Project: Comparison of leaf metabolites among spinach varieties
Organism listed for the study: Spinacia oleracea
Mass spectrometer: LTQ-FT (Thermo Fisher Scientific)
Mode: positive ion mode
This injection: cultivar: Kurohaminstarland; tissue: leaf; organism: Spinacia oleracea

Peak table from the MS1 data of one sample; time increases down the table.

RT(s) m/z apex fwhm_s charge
525 1139.647 8.3e3 31 1
525 394.318 6.0e3 15 -
526 650.206 6.9e3 15 -
528 308.091 2.1e4 15 -
528 198.185 9.2e3 15 -
528 811.381 6.4e3 51 -
533 391.284 1.3e4 29 -
533 171.076 1.2e4 12 -
533 210.061 1.1e4 14 -
533 981.973 7.0e3 10 -
534 382.029 9.1e3 45 -
534 168.065 8.6e3 35 -
534 150.058 6.3e3 10 -
534 609.299 3.5e3 20 -
536 249.206 1.8e4 9 -
538 266.232 4.1e4 29 -
538 171.076 1.5e4 16 -
538 810.899 8.7e3 43 -
540 381.079 1.9e4 18 -
540 352.259 8.2e3 20 -
540 188.019 6.1e3 48 -
540 981.470 5.7e3 30 -
542 230.990 1.5e4 22 -
542 236.184 1.5e4 10 -
542 609.265 9.4e3 77 1
542 610.210 7.5e3 60 -
544 376.042 1.2e4 77 -
544 324.206 8.3e3 18 -
544 182.080 6.2e3 16 -
546 377.041 2.9e4 25 -
546 204.086 1.5e4 14 -
546 381.035 8.1e3 16 -
548 360.150 5.4e4 16 -
548 218.066 1.1e4 16 -
550 294.264 1.4e4 41 -
550 177.039 1.1e4 18 -
550 198.185 8.9e3 12 -
550 223.107 7.1e3 9 -
552 143.118 7.2e3 93 -
554 218.066 1.2e4 8 -
554 785.311 8.8e3 24 -
554 361.153 6.8e3 23 -
556 266.232 3.4e4 19 -
556 609.260 9.9e3 123 -
556 223.445 4.9e3 12 -
557 236.184 1.6e4 16 -
557 810.378 1.2e4 101 -
557 811.400 6.6e3 29 -
560 360.150 4.3e4 25 -
560 1120.727 6.1e3 24 -
560 287.161 5.5e3 51 -
562 381.079 1.4e4 18 -
562 224.185 1.1e4 26 -
562 812.417 6.2e3 41 -
564 223.107 8.1e3 12 -
564 394.333 8.1e3 12 -
566 496.117 7.3e3 18 -
567 204.086 1.2e4 16 -
567 188.019 6.9e3 15 -
569 377.041 2.8e4 33 -
569 524.197 1.2e4 56 -
569 224.185 8.5e3 14 -
569 359.752 7.1e3 37 -
569 539.616 6.1e3 31 -
569 304.640 5.8e3 13 -
571 266.232 3.5e4 8 -
571 810.447 5.3e3 34 -
571 235.165 3.7e3 31 -
574 195.087 7.5e3 43 -
574 495.106 3.3e3 29 -
576 352.259 8.1e3 43 -
576 405.459 3.8e3 31 -
577 810.879 1.0e4 140 -
577 539.624 7.5e3 21 -
579 1119.723 1.3e4 89 -
579 294.264 1.2e4 12 -
579 304.640 4.2e3 7 -
581 188.019 5.7e3 35 -
583 266.232 3.3e4 22 -
583 224.185 8.3e3 17 -
583 207.159 8.0e3 20 -
583 252.217 4.4e3 10 -
584 249.206 1.8e4 51 -
584 391.284 1.3e4 52 -
584 1139.648 7.6e3 36 1
584 818.411 5.9e3 17 -
584 304.640 5.9e3 8 -
584 405.208 3.4e3 25 -
587 377.041 2.5e4 10 -
587 1118.719 2.1e4 100 -
587 469.353 1.2e4 39 -
587 541.280 9.9e3 13 -
587 609.298 4.2e3 17 -
589 360.150 3.0e4 31 -
589 294.264 1.4e4 16 -
589 609.264 9.0e3 91 -
589 279.159 5.0e3 17 -
589 382.029 4.7e3 12 -
589 522.202 4.4e3 8 -
591 381.079 6.6e3 17 -
